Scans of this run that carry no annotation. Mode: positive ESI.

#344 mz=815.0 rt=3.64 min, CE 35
(343.8,15); (345.9,12); (437.9,76); (439.0,17); (439.9,100); (441.9,24); (531.9,14); (533.8,12); (534.0,12); (619.0,11)

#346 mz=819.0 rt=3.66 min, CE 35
(345.9,20); (347.9,17); (437.9,12); (439.9,100); (440.7,19); (440.9,20); (441.9,92); (443.8,20); (457.5,12); (533.9,11)

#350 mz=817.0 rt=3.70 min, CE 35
(343.9,11); (345.8,16); (347.9,7); (437.9,41); (438.8,8); (439.9,100); (440.9,18); (441.9,46); (534.0,11); (619.0,8)

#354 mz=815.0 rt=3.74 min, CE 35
(343.8,16); (345.8,13); (346.0,13); (437.9,71); (438.8,10); (439.9,100); (440.9,9); (442.0,23); (533.9,13); (618.9,8)

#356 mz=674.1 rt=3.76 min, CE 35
(233.1,55); (234.2,17); (295.1,13); (296.9,100); (298.0,29); (299.0,65); (314.7,15); (439.9,46); (440.9,10); (441.8,13)

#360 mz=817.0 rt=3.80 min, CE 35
(242.0,8); (343.9,13); (345.9,16); (347.9,10); (437.9,43); (438.9,10); (439.9,100); (440.9,17); (441.9,43); (533.9,14)

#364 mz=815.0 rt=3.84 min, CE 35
(242.0,13); (343.9,17); (345.8,15); (437.9,100); (438.9,14); (439.9,99); (440.8,9); (441.9,36); (531.9,14); (533.9,21)

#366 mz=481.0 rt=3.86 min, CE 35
(438.1,1); (438.9,13); (439.9,100); (440.8,15); (456.2,1); (456.6,2); (457.0,3); (457.5,10); (458.4,2); (458.7,2)

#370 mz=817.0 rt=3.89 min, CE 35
(343.9,11); (345.9,18); (347.9,9); (437.9,37); (438.9,9); (439.9,100); (440.9,19); (441.9,42); (533.9,14); (619.0,8)

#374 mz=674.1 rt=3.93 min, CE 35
(233.1,52); (234.1,11); (295.1,8); (297.0,100); (298.0,22); (299.0,55); (300.0,10); (314.7,8); (439.9,36); (441.9,14)

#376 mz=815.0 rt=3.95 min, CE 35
(242.0,13); (343.9,15); (345.8,20); (437.9,100); (438.9,19); (439.8,96); (441.8,26); (457.5,9); (531.9,13); (533.9,13)

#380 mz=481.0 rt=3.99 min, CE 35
(437.9,3); (438.8,14); (439.9,100); (440.9,18); (456.6,3); (456.9,2); (457.5,8); (458.4,2); (458.7,1)

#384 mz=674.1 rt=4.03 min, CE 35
(233.1,51); (234.0,12); (295.1,10); (297.0,100); (297.9,17); (298.1,17); (299.0,50); (314.8,8); (439.9,33); (441.9,13)

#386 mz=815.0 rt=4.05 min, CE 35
(242.0,11); (343.9,23); (346.0,27); (437.9,87); (438.9,14); (439.9,100); (441.9,28); (531.9,14); (533.8,17); (534.0,19)

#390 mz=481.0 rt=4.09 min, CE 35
(438.0,2); (438.9,13); (439.9,100); (440.9,13); (456.2,1); (456.4,2); (456.7,2); (457.0,4); (457.4,7); (458.5,1)

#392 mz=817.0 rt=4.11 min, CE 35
(343.8,11); (345.9,22); (347.9,9); (437.9,44); (439.9,100); (440.9,17); (441.9,59); (457.5,7); (533.8,18); (535.8,8)

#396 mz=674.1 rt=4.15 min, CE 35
(233.1,66); (234.1,14); (295.0,8); (297.0,100); (298.1,26); (299.0,54); (300.1,6); (439.8,30); (441.0,7); (441.9,16)

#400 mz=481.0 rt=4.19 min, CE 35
(437.8,2); (438.2,1); (438.9,12); (439.8,100); (440.9,16); (455.6,1); (456.5,2); (457.5,9); (458.4,2); (462.8,1)

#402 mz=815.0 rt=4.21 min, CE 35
(242.0,11); (343.9,19); (345.9,15); (437.9,89); (438.9,16); (439.8,100); (441.9,27); (531.8,10); (533.9,15); (618.9,8)

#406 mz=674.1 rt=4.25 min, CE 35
(233.1,51); (234.0,10); (234.2,11); (295.1,9); (297.0,100); (298.0,20); (299.0,41); (437.8,7); (439.8,31); (441.8,12)

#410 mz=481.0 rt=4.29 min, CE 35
(437.9,2); (438.9,14); (439.9,100); (440.9,15); (455.8,1); (456.4,2); (456.6,2); (457.4,10); (458.5,2)

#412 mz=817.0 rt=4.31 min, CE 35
(242.0,9); (343.8,8); (345.8,15); (437.9,34); (438.9,8); (439.8,100); (440.8,18); (441.8,42); (531.9,8); (533.8,13)

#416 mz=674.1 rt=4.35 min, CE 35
(233.1,49); (234.1,8); (295.1,10); (297.0,100); (298.0,19); (299.0,35); (437.9,6); (439.9,29); (441.9,14); (457.6,5)

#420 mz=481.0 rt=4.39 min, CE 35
(438.0,3); (438.9,13); (439.8,100); (440.9,17); (456.5,2); (456.8,3); (457.5,9); (458.4,2); (458.7,1)

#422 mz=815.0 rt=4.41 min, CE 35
(242.0,13); (343.8,17); (345.9,19); (437.9,92); (438.8,18); (439.9,100); (441.9,17); (457.5,10); (531.9,13); (533.8,11)

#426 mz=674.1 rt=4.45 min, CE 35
(233.0,56); (234.1,10); (295.0,8); (297.0,100); (298.0,28); (299.1,56); (300.0,6); (437.9,6); (439.9,40); (441.9,11)

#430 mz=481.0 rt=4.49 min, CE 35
(437.9,2); (438.9,12); (439.8,100); (440.8,17); (456.4,2); (457.4,10); (458.5,2)

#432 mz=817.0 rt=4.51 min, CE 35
(242.1,7); (343.9,11); (345.8,17); (347.9,9); (437.9,35); (438.9,11); (439.9,100); (440.9,17); (441.9,41); (533.9,12)

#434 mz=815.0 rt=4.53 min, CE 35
(241.9,9); (343.9,14); (345.9,22); (437.9,73); (438.9,15); (439.9,100); (440.9,10); (441.9,25); (532.0,12); (533.9,14)

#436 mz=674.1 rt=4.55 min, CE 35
(233.1,49); (234.0,10); (234.2,10); (295.1,7); (297.0,100); (298.0,24); (299.0,54); (439.8,39); (440.8,10); (441.8,14)

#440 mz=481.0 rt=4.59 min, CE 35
(437.9,2); (438.9,12); (439.9,100); (440.9,15); (456.3,1); (456.4,1); (456.8,3); (457.5,9); (458.3,1); (458.6,2)

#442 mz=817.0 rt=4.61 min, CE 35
(241.9,8); (343.9,8); (345.8,17); (347.9,9); (437.9,42); (438.9,8); (439.9,100); (440.8,21); (441.8,40); (533.9,12)

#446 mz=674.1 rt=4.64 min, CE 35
(233.1,53); (234.0,12); (294.9,10); (297.0,100); (298.0,21); (299.0,51); (439.7,23); (440.0,20); (440.9,9); (441.9,12)

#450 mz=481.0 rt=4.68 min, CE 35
(433.8,1); (434.8,1); (437.8,2); (438.9,16); (439.9,100); (440.9,19); (456.2,2); (456.7,4); (457.5,10); (458.5,3)

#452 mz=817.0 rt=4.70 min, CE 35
(242.0,9); (343.9,11); (345.9,17); (437.9,40); (438.9,12); (439.9,100); (440.9,19); (441.9,45); (533.9,17); (535.8,11)

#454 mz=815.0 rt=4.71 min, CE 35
(343.9,20); (345.8,13); (346.0,13); (437.9,75); (438.9,16); (439.9,100); (440.9,13); (441.7,18); (441.9,21); (533.9,17)

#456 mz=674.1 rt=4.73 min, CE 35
(233.0,67); (234.2,9); (295.1,8); (296.1,6); (296.9,100); (298.0,25); (298.9,63); (314.7,7); (439.9,36); (441.9,11)

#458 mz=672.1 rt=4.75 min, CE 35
(233.1,38); (234.2,5); (295.0,8); (297.1,100); (298.0,11); (299.0,19); (314.6,6); (437.9,29); (438.9,4); (439.9,21)

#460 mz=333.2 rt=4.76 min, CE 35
(218.9,1); (229.1,3); (287.0,100); (288.0,11); (291.9,3); (292.9,1); (304.7,7); (305.7,1); (312.4,1); (312.7,2)

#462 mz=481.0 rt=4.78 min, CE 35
(328.8,2); (368.8,3); (438.0,3); (438.9,15); (439.8,100); (440.8,15); (457.0,4); (457.4,9); (457.7,9); (458.7,2)

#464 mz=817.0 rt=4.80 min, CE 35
(242.0,9); (343.9,9); (345.9,24); (437.9,48); (438.9,11); (439.9,100); (440.8,17); (441.9,45); (533.8,15); (702.5,9)

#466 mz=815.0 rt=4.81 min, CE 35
(241.9,8); (344.0,15); (345.9,12); (437.9,54); (438.9,15); (439.9,100); (440.9,10); (441.9,22); (533.9,11); (619.0,6)

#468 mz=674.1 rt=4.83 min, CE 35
(233.1,49); (295.0,9); (297.0,100); (298.0,13); (299.0,30); (437.9,18); (439.9,28); (441.9,7); (558.6,7); (628.7,15)

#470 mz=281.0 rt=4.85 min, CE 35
(238.9,11); (239.8,100); (240.8,7); (257.5,4); (263.8,1)

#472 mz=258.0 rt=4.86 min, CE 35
(198.9,3); (212.0,1); (212.9,2); (214.8,3); (215.8,7); (216.8,5); (238.8,5); (239.0,5); (239.8,100); (240.8,1)

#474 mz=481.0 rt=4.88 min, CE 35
(352.8,1); (368.9,2); (437.9,3); (439.0,11); (439.9,100); (440.9,17); (456.4,2); (457.4,9); (458.6,2)

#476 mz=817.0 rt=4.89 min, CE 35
(345.9,17); (347.8,7); (348.0,8); (437.9,36); (438.8,10); (439.8,100); (440.8,25); (441.9,44); (533.9,12); (702.5,10)

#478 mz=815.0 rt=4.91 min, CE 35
(241.9,9); (343.9,16); (345.9,14); (437.9,70); (438.9,15); (439.9,100); (440.9,10); (441.9,20); (531.9,9); (533.9,14)

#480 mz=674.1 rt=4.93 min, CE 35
(233.1,49); (295.0,12); (297.0,100); (298.0,15); (299.0,34); (314.7,7); (437.8,16); (439.8,29); (558.7,7); (628.6,12)

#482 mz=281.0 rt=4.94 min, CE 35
(238.9,9); (239.8,100); (240.8,7); (257.4,4); (263.8,1)

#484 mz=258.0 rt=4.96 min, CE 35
(198.8,3); (213.0,1); (214.9,3); (215.9,6); (216.9,5); (238.8,3); (239.7,100); (240.7,2); (257.7,3)

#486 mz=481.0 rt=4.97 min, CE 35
(368.8,2); (438.9,14); (439.9,100); (440.9,18); (456.4,2); (456.7,2); (457.2,5); (457.5,7); (457.7,6); (458.7,2)

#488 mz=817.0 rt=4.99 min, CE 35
(343.8,14); (345.8,17); (347.9,9); (437.9,41); (438.9,9); (439.8,100); (440.9,15); (441.9,38); (533.9,15); (702.5,11)

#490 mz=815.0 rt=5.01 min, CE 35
(241.9,10); (343.8,20); (345.8,17); (437.9,86); (438.8,12); (439.9,100); (440.8,9); (441.9,23); (531.9,14); (533.8,12)

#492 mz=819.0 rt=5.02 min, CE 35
(345.9,15); (347.9,17); (437.9,20); (439.9,100); (440.9,24); (441.9,94); (442.9,16); (443.9,26); (533.9,14); (535.9,10)

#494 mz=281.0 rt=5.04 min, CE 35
(238.8,6); (239.7,100); (240.8,7); (256.8,1); (257.2,3); (257.5,5); (258.6,2); (263.8,2)

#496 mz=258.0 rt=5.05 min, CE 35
(198.8,3); (214.9,5); (215.9,6); (216.8,6); (235.8,3); (238.3,3); (238.8,3); (239.7,100); (247.0,2); (257.6,2)

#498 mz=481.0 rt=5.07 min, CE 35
(350.7,12); (352.7,2); (438.0,2); (438.9,11); (439.9,100); (440.9,15); (457.4,9); (458.2,2); (458.6,4); (459.7,2)

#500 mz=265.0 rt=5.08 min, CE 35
(222.9,3); (223.8,100); (224.8,24); (241.7,14); (242.8,7); (243.3,2); (243.7,3); (244.2,1); (251.5,1); (252.5,1)

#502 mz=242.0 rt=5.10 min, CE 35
(198.8,1); (199.9,5); (200.8,4); (223.9,100); (224.9,8); (241.7,6)

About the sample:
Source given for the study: Lotus japonicus
MS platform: LTQ-FT (Thermo Fisher Scientific)
Run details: tissue: stem; ecotype: MG-20; organism: Lotus japonicus
Dataset: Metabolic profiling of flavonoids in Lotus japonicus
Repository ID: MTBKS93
